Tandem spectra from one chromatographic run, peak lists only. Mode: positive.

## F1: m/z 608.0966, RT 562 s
Mass	605.388	563.375	505.337	447.297	438.788	438.289	351.226	350.907	325.222	313.195	305.875	302.208	286.860	267.176	247.835	244.168	233.176	215.145	186.124	157.099	117.090	81.030
I(rel)	26	58	46	40	31	26	35	27	41	38	48	35	28	55	86	100	37	26	80	49	87	34

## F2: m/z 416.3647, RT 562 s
Mass	416.366	414.384	414.280	201.125	191.104	177.088	165.094	163.110	160.121	152.079	151.075	150.066	137.057	135.082	124.091	123.083	111.116	80.947
I(rel)	100	3	2	2	17	3	3	2	2	4	80	12	6	3	2	3	2	2

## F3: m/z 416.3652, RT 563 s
Mass	416.365	219.137	191.107	177.091	165.088	164.083	152.080	151.075	150.066	135.080	123.078	122.072
I(rel)	100	1	15	4	2	1	7	58	9	1	1	2

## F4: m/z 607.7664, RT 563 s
Mass	605.402	604.416	602.094	563.385	505.342	467.315	447.287	438.298	371.238	325.213	305.874	286.864	273.177	248.160	247.831	244.163	215.142	175.132	157.123	117.089	99.081	81.030
I(rel)	58	57	64	48	71	55	65	45	63	45	72	58	59	60	93	53	74	100	48	72	45	72

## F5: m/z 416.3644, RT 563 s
Mass	416.365	244.877	219.136	206.121	205.119	192.109	191.108	177.093	165.090	163.106	152.082	151.076	150.068	137.057	123.114	123.079
I(rel)	100	1	1	1	2	2	7	4	1	1	4	40	5	1	1	1

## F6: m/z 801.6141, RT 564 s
Mass	801.606	800.037	799.641	799.599	799.441	798.630	798.531	798.201	797.642	797.591	517.279	341.187	323.259	313.186	203.125	187.039	186.123	184.211	157.129	101.071	99.078	87.043
I(rel)	100	5	6	6	6	8	4	6	7	4	4	4	4	4	8	4	5	4	4	5	4	11

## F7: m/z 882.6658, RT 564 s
Mass	882.669	879.619	657.468	547.244	407.301	349.259	291.721	291.219	262.196	233.175	215.166	204.155	175.133	166.129	159.136	157.123	117.090	115.074	108.086	101.096	99.080	87.046
I(rel)	85	21	21	23	21	21	25	45	52	84	23	28	100	25	20	31	99	19	41	67	46	24

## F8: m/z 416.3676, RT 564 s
Mass	416.364	414.321	373.308	369.837	365.172	365.002	225.187	219.135	206.123	205.121	191.107	190.097	179.102	177.093	152.078	151.075	150.072	138.069	135.079	123.079	122.076	85.868
I(rel)	100	2	2	1	2	1	2	1	2	2	7	2	2	2	5	46	4	2	3	4	3	2

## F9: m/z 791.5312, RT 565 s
Mass	791.534	789.556	789.050	788.519	788.066	787.559	769.538	747.467	623.648	429.274	365.130	337.104	264.180	235.161	233.169	227.199	206.138	175.132	157.122	101.092	99.080	87.043
I(rel)	100	24	28	9	5	11	6	6	5	5	8	5	6	9	5	14	4	6	11	6	5	9

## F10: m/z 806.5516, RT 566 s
Mass	806.552	804.598	804.082	803.612	803.534	803.390	802.615	759.510	727.513	714.473	678.492	317.143	273.197	233.179	215.173	215.151	206.139	175.131	159.129	158.125	157.122	81.035
I(rel)	100	36	25	31	7	6	50	5	5	8	5	6	5	6	6	5	6	10	5	7	14	5

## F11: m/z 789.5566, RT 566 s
Mass	789.557	788.047	787.562	787.031	786.587	786.524	786.026	785.890	785.549	769.048	768.526	762.905	747.491	740.508	740.020	525.336	445.235	190.901	177.120	157.126	87.042	81.032
I(rel)	100	24	49	34	70	80	41	22	60	36	43	19	28	27	26	18	58	25	20	22	33	22

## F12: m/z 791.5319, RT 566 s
Mass	791.530	789.560	789.059	788.549	787.559	769.540	769.041	768.528	748.478	747.498	487.323	365.134	293.212	247.183	233.165	206.141	191.902	177.123	157.125	117.095	99.078	81.030
I(rel)	100	15	30	10	9	9	5	13	7	7	7	5	9	4	7	8	4	7	11	5	6	7

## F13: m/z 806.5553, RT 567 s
Mass	806.555	804.572	804.517	804.083	803.614	803.216	802.613	680.475	619.408	566.575	399.720	365.137	353.252	329.209	283.176	236.912	233.180	200.121	117.090	101.070	99.086	87.047
I(rel)	100	18	5	19	19	4	24	5	5	6	6	7	4	4	4	5	5	4	10	4	5	8

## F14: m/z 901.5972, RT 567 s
Mass	901.600	900.035	899.957	899.626	899.126	898.723	898.687	891.642	879.603	879.097	878.595	853.608	795.544	679.469	505.345	293.210	233.175	203.125	117.092	115.073	87.044	81.032
I(rel)	100	3	4	27	18	4	4	3	5	9	6	3	4	3	5	3	6	4	3	3	9	3

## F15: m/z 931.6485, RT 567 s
Mass	931.645	929.669	929.163	928.667	928.145	927.684	853.577	795.542	738.508	621.422	589.433	584.385	505.343	389.255	337.107	234.173	233.174	231.152	213.109	175.134	117.090	115.080
I(rel)	100	20	21	8	5	4	3	3	3	4	2	2	3	2	3	3	2	2	2	4	4	2

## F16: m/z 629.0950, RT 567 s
Mass	629.094	627.488	627.443	625.509	624.119	585.406	563.371	496.842	495.331	447.291	380.754	325.204	313.201	305.874	247.830	244.173	215.147	186.127	151.116	117.092	87.046	81.033
I(rel)	100	10	11	5	5	4	5	4	3	4	5	3	5	3	4	3	4	6	3	12	4	7

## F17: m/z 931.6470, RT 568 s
Mass	931.647	929.670	929.571	929.166	928.672	928.167	927.684	927.622	853.582	795.548	737.503	679.466	621.423	563.379	505.332	487.349	447.297	389.252	337.106	233.172	175.138	117.090
I(rel)	100	21	2	19	2	4	1	2	2	2	2	3	3	3	2	2	2	2	2	2	3	3

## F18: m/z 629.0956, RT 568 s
Mass	629.096	627.515	627.453	627.103	626.513	625.493	621.423	447.292	380.244	330.210	273.184	267.173	248.157	244.168	215.147	175.133	157.100	139.079	117.090	89.059	87.042	81.032
I(rel)	100	4	9	4	4	5	3	3	3	4	4	4	3	4	3	5	4	3	9	3	4	5

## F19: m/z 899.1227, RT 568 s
Mass	899.121	897.153	896.644	896.587	895.677	885.075	879.660	879.594	879.100	878.583	850.050	849.575	816.535	815.039	814.542	389.267	203.131	195.148	175.134	88.045	87.044	81.032
I(rel)	100	12	22	15	9	8	8	13	59	14	8	9	9	8	8	10	13	8	14	11	71	15

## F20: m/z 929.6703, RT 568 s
Mass	929.673	928.153	927.684	926.754	854.589	845.615	844.567	843.542	795.581	795.540	737.505	679.464	621.411	564.389	505.332	447.293	331.225	313.199	233.173	175.131	157.121	99.079
I(rel)	100	28	24	12	11	10	17	11	13	13	14	17	20	10	21	11	10	17	12	20	15	11

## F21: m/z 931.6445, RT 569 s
Mass	931.645	929.666	929.548	929.172	928.659	928.143	927.709	911.622	853.587	844.062	796.557	795.547	679.458	619.403	563.385	505.328	447.297	331.238	233.177	157.119	117.092	115.075
I(rel)	100	26	1	21	4	3	1	1	1	1	1	1	2	1	2	2	2	1	1	1	1	1

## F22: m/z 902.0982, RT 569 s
Mass	902.101	900.122	899.941	899.624	899.298	899.127	898.958	880.121	880.087	879.598	879.096	878.594	680.471	417.248	341.198	319.212	287.688	287.186	258.166	115.075	87.044	81.030
I(rel)	100	17	3	26	2	27	2	2	2	7	8	8	2	2	2	2	2	2	3	2	14	3

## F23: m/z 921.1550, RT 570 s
Mass	919.647	918.126	917.628	917.123	853.584	795.545	789.994	737.509	679.460	621.412	563.374	505.338	447.288	331.227	273.186	244.165	233.175	215.146	186.123	175.133	117.089	101.095
I(rel)	36	33	67	61	43	37	41	39	45	68	39	42	48	34	64	59	63	49	39	95	100	35

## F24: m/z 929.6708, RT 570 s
Mass	929.665	928.151	927.661	927.183	926.689	925.659	911.621	853.600	796.544	795.561	737.514	680.461	679.458	621.418	563.374	505.334	447.292	389.245	331.231	175.133	117.090	115.076
I(rel)	100	10	11	9	12	8	10	17	9	16	10	8	25	11	15	20	17	10	8	8	28	9

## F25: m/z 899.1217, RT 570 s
Mass	899.123	897.294	897.146	896.638	895.712	880.116	880.068	879.604	879.097	878.592	850.571	849.564	815.033	765.494	737.516	713.470	649.411	417.250	343.214	203.125	87.044	80.949
I(rel)	100	5	24	18	7	7	7	17	27	47	5	6	6	6	5	5	9	6	5	7	41	5

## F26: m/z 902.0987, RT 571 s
Mass	902.101	900.126	899.953	899.625	899.498	899.122	880.092	879.602	879.102	878.603	855.588	849.573	765.492	707.448	337.266	319.214	233.156	229.148	203.128	175.133	145.091	87.043
I(rel)	100	16	3	24	2	30	3	5	10	7	2	3	2	2	2	2	2	2	3	2	2	14

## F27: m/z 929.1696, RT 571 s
Mass	929.170	927.187	926.680	911.636	854.587	853.586	844.048	795.550	738.498	737.511	679.463	622.418	621.423	563.375	505.340	503.323	447.300	389.251	186.124	175.131	117.090	87.045
I(rel)	100	13	12	12	10	21	8	19	16	30	17	9	16	24	17	9	11	14	16	20	18	9

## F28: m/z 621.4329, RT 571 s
Mass	621.426	619.368	618.744	563.379	505.331	467.316	447.294	438.279	429.279	380.242	302.205	267.178	248.166	247.828	244.166	233.176	215.145	186.125	157.100	117.088	99.079	81.031
I(rel)	52	100	61	55	61	43	70	37	33	47	33	43	45	65	44	55	49	34	40	53	42	43

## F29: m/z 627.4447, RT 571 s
Mass	627.445	625.496	621.419	564.373	563.380	505.333	496.330	447.288	438.787	389.248	325.221	313.192	305.873	286.858	273.188	267.181	247.828	233.182	186.125	175.130	117.092	99.079
I(rel)	61	97	44	31	35	42	35	60	39	39	30	33	47	29	39	52	78	34	59	42	100	32

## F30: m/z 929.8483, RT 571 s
Mass	929.847	928.328	927.880	927.372	926.873	920.823	911.799	853.741	795.690	738.648	737.645	680.591	679.594	621.538	563.482	505.437	447.379	244.216	175.164	117.113	101.115	99.098
I(rel)	100	10	6	6	8	5	7	7	11	7	13	5	11	12	10	12	9	5	9	10	9	5

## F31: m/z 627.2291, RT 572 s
Mass	625.620	621.536	505.437	467.390	447.380	445.358	389.326	380.327	351.297	317.236	306.266	305.931	267.228	247.875	215.186	186.161	175.164	117.113	115.097	101.113	99.099	81.046
I(rel)	61	49	31	26	59	30	37	25	34	25	27	26	100	28	32	40	34	64	30	28	28	32

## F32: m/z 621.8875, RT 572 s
Mass	619.537	619.485	619.197	618.863	563.480	505.433	467.395	447.380	438.373	409.845	409.346	389.330	273.240	267.229	248.216	247.875	215.187	186.161	175.165	117.113	87.060	81.046
I(rel)	50	100	43	43	29	61	39	51	29	33	63	33	43	47	46	39	31	77	41	66	39	67

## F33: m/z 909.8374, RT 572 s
Mass	907.842	905.831	715.658	591.499	576.564	483.437	349.329	309.286	291.274	262.247	233.219	204.191	175.167	166.157	157.152	137.133	117.112	115.096	108.105	101.116	99.099	87.060
I(rel)	14	23	24	14	16	17	19	15	54	41	100	34	88	18	42	16	71	46	23	43	67	43

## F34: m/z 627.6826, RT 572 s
Mass	625.742	621.657	563.586	505.525	496.520	447.461	438.455	409.425	389.403	380.392	317.291	286.967	267.281	248.256	247.919	244.260	233.264	215.227	186.195	175.198	157.181	117.134
I(rel)	78	69	49	50	41	48	55	48	52	46	70	61	94	40	76	97	52	73	100	79	44	86

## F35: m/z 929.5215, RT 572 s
Mass	929.521	927.543	927.042	911.980	853.900	796.851	795.850	738.784	737.783	679.717	622.651	621.653	563.591	505.529	447.461	389.400	233.265	186.192	175.198	157.164	99.118	87.076
I(rel)	100	11	7	12	12	6	15	10	26	23	6	23	10	16	16	6	9	6	14	8	9	8

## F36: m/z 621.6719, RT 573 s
Mass	619.665	619.604	619.319	505.528	467.993	447.463	438.957	438.459	389.396	380.393	302.319	273.295	267.281	248.258	247.925	244.256	228.909	186.192	157.167	117.134	99.118	81.062
I(rel)	46	100	48	52	34	57	37	57	54	31	37	45	64	50	51	44	34	56	36	100	38	79

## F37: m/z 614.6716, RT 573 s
Mass	611.621	563.594	447.471	429.443	389.402	371.378	273.289	233.265	215.234	195.876	195.223	190.975	186.189	175.198	157.166	137.159	117.135	115.118	108.127	99.118	87.078	81.062
I(rel)	41	21	30	20	22	26	40	25	33	29	40	19	26	66	46	79	100	39	89	34	32	71

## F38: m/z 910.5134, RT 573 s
Mass	908.972	907.975	475.463	417.402	378.418	349.390	291.329	262.297	233.261	204.234	200.193	175.197	159.198	157.175	137.160	117.135	115.119	108.127	101.134	99.116	87.077	81.099
I(rel)	11	26	12	13	16	14	31	41	63	15	14	59	16	11	12	100	43	15	18	29	35	11

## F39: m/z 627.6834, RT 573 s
Mass	625.735	621.666	563.592	505.529	447.457	438.455	409.430	389.403	380.386	325.345	317.294	305.989	273.293	267.278	247.926	244.257	233.262	215.225	186.195	117.136	99.117	81.062
I(rel)	100	42	32	39	41	35	35	51	33	51	48	57	37	79	37	38	37	45	60	40	39	60

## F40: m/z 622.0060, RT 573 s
Mass	619.602	619.320	525.555	467.489	447.466	438.455	409.425	389.400	380.386	331.340	313.318	305.988	248.259	247.926	244.262	233.263	215.226	186.195	175.197	117.135	99.118	81.062
I(rel)	100	30	33	38	53	49	41	64	39	39	37	30	42	66	39	39	43	39	52	68	50	42

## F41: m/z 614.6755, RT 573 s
Mass	612.125	611.629	588.609	447.466	389.399	235.255	233.263	215.231	195.878	195.225	186.196	175.200	166.192	157.182	137.157	117.135	115.119	108.127	101.134	99.117	87.076	81.061
I(rel)	22	27	17	20	18	17	42	20	22	20	37	62	23	16	28	100	26	70	16	27	34	34

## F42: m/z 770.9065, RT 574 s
Mass	767.899	767.818	753.897	752.887	608.804	591.772	590.778	574.779	573.773	572.753	485.471	394.370	259.318	258.254	234.270	214.218	200.192	186.194	157.185	117.132	99.116	87.077
I(rel)	15	29	41	100	18	35	64	14	12	31	12	13	11	11	10	14	10	14	11	41	16	26

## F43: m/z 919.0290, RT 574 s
Mass	917.479	916.973	853.916	795.847	738.786	737.781	679.715	621.652	563.595	505.525	447.464	389.403	331.356	302.325	273.293	244.259	233.264	215.227	175.199	117.135	101.134	99.119
I(rel)	92	97	58	56	42	58	70	73	51	65	49	43	40	47	85	56	49	46	84	100	44	38

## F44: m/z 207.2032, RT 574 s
Mass	207.202	179.185	166.161	165.176	149.144	149.124	148.143	124.134	123.917	84.075	83.093
I(rel)	100	2	21	84	2	3	16	19	2	4	15

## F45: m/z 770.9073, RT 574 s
Mass	770.914	767.880	767.826	754.907	753.885	752.889	591.784	590.776	574.780	573.763	572.758	487.501	485.465	480.469	343.356	289.010	258.270	233.255	196.174	175.200	117.134	87.077
I(rel)	48	23	25	18	31	100	18	57	40	17	39	18	29	16	16	18	27	19	16	43	38	51

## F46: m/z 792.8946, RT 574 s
Mass	792.899	790.895	790.855	789.853	789.818	789.351	788.856	748.781	747.774	687.722	623.687	482.493	449.465	445.390	388.417	357.966	322.845	235.233	175.205	166.160	87.074	81.061
I(rel)	100	9	8	22	10	6	13	12	11	6	6	7	6	5	5	6	6	6	7	5	7	6

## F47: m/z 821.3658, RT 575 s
Mass	821.373	819.846	819.385	818.901	818.616	818.392	817.881	798.355	750.896	429.465	407.468	371.381	337.236	293.317	273.307	235.249	217.231	206.232	157.181	117.137	101.133	101.110
I(rel)	100	6	19	26	4	25	7	7	5	4	4	4	6	5	5	4	4	5	13	4	6	5

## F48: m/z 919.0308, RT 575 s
Mass	917.469	916.971	853.913	795.845	737.786	679.719	621.654	563.590	505.527	447.471	331.353	302.324	273.291	244.259	233.264	215.226	186.197	175.200	117.134	115.118	101.134	87.077
I(rel)	46	63	50	57	59	66	56	49	44	32	34	68	71	100	57	43	36	85	63	39	56	33

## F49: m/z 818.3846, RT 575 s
Mass	818.380	816.375	816.278	816.028	815.866	815.349	814.956	814.854	814.788	799.836	798.864	798.350	797.847	769.832	765.531	427.436	337.228	175.204	158.181	157.183	99.118	87.077
I(rel)	60	100	13	18	73	96	16	81	15	16	15	27	14	17	13	14	17	15	12	19	16	22

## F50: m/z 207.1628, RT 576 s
Mass	207.164	190.134	167.158	167.140	166.129	165.144	149.122	148.153	148.114	126.098	125.093	124.111	94.108	83.075
I(rel)	100	1	2	2	14	55	1	1	19	2	3	5	1	2

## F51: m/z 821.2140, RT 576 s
Mass	821.214	819.227	818.739	818.232	817.819	817.770	817.703	799.199	798.187	797.698	768.688	643.583	293.266	264.223	235.204	215.205	165.152	157.155	133.127	99.098	87.060	81.045
I(rel)	100	15	24	30	5	11	4	4	5	4	4	4	6	4	4	7	4	11	5	7	6	5

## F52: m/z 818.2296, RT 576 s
Mass	818.230	816.695	816.219	816.204	815.777	815.703	815.609	815.199	814.815	814.745	814.689	798.668	798.206	797.701	764.676	337.178	320.021	233.224	175.171	157.149	101.089	81.050
I(rel)	95	29	42	35	41	76	26	89	14	24	100	17	17	30	16	22	13	16	13	44	23	14

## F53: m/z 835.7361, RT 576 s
Mass	835.733	833.763	833.697	833.644	833.257	832.961	832.881	831.797	831.754	784.010	783.343	783.023	757.668	372.314	337.166	331.283	309.350	301.219	277.274	117.112	87.062	81.048
I(rel)	100	29	8	6	10	6	7	10	7	20	8	18	6	7	13	6	5	6	9	10	12	5

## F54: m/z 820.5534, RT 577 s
Mass	820.555	818.577	818.072	817.576	817.219	816.573	816.064	798.042	797.547	764.524	764.189	657.374	585.400	429.278	338.109	293.200	264.175	235.164	206.139	157.125	99.080	81.031
I(rel)	100	37	26	9	4	14	9	15	8	5	5	4	5	4	6	4	8	5	7	10	9	6

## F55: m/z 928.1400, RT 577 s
Mass	928.141	925.673	908.118	907.613	853.575	796.543	795.548	737.515	680.470	679.455	621.422	564.382	563.381	505.328	447.296	389.253	175.134	117.090	115.075	99.080	87.043	81.029
I(rel)	92	34	52	46	62	38	41	55	30	76	45	44	58	29	62	32	57	62	32	31	100	34

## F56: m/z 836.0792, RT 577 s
Mass	836.078	834.557	834.102	833.611	833.542	833.080	832.602	784.208	783.526	783.192	758.011	756.982	756.542	371.237	365.141	353.243	351.258	337.104	175.133	117.091	101.099	87.043
I(rel)	100	6	10	15	5	14	7	5	8	13	5	5	7	5	6	4	5	15	8	11	4	10

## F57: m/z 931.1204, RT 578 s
Mass	931.122	929.162	928.643	928.140	927.188	911.631	908.605	908.123	907.616	853.588	795.542	738.496	737.501	680.464	621.423	563.375	505.336	447.291	389.255	273.188	117.088	87.044
I(rel)	100	47	28	21	3	4	5	8	5	4	6	5	6	3	6	4	3	4	3	4	4	12

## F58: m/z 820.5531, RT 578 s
Mass	820.556	818.582	818.072	817.606	817.562	816.547	816.046	799.541	798.051	797.544	783.330	654.510	548.546	353.229	338.884	337.108	264.180	175.135	157.123	117.089	101.069	81.030
I(rel)	100	24	29	6	6	6	4	4	7	8	4	4	7	5	5	8	6	4	26	8	5	7

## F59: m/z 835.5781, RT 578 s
Mass	835.579	833.610	833.096	831.625	814.557	784.217	783.861	783.200	782.858	737.498	679.466	663.527	535.412	429.284	337.103	291.212	229.141	204.134	179.052	157.122	117.089	102.101
I(rel)	100	36	33	9	7	8	8	9	21	9	11	10	8	9	21	9	7	6	7	9	19	6

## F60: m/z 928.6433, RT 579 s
Mass	928.644	926.669	926.184	925.664	908.613	908.123	907.616	853.582	843.563	795.542	737.510	679.458	621.423	563.374	505.331	447.293	389.251	359.206	175.131	157.103	117.090	87.044
I(rel)	100	27	10	19	27	48	34	16	12	20	12	10	22	16	13	13	19	9	10	13	12	58

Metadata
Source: Homo sapiens
MS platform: maXis
Material: feces
Title: Danone fermentation study
Repository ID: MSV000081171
